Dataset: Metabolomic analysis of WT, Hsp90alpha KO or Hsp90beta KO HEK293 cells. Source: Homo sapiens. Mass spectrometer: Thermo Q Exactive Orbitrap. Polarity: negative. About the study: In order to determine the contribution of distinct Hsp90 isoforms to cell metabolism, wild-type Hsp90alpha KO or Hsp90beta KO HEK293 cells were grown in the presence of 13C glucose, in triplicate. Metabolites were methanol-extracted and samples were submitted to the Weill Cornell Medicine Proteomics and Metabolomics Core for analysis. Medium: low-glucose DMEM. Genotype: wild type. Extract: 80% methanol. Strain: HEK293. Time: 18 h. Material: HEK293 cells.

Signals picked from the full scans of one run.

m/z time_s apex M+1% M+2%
225.064 446 5.7e4 - -
511.157 446 5.1e4 - -
434.124 446 5.1e4 - -
223.082 446 5.0e4 - -
288.120 446 4.9e4 - -
116.051 446 4.0e4 - -
180.025 446 3.6e4 - -
94.981 446 3.1e4 - -
261.041 448 2.2e5 12 30
429.154 448 1.9e5 28 -
148.049 448 1.3e5 - -
407.172 448 9.4e4 - -
288.060 448 8.2e4 - -
204.080 448 5.5e4 - -
407.122 448 4.0e4 - -
414.170 448 3.5e4 - -
96.988 448 3.2e4 - -
301.120 448 3.2e4 - -
374.115 449 2.8e5 19 -
388.036 449 1.8e5 - -
232.026 449 8.7e4 - -
264.022 449 8.2e4 - -
456.119 449 7.5e4 - -
216.031 449 7.2e4 - -
401.080 449 5.6e4 - -
532.104 449 4.8e4 - -
271.070 449 4.8e4 - -
244.031 449 4.3e4 - -
119.030 449 4.3e4 - -
239.060 449 3.6e4 - -
188.036 450 2.1e5 - -
395.063 450 9.9e4 - -
100.040 450 9.4e4 - -
477.066 450 8.2e4 - -
450.102 450 7.4e4 - -
352.133 450 6.7e4 - -
207.999 450 6.5e4 - -
246.021 450 5.3e4 - -
394.053 450 5.1e4 - -
292.053 450 4.7e4 - -
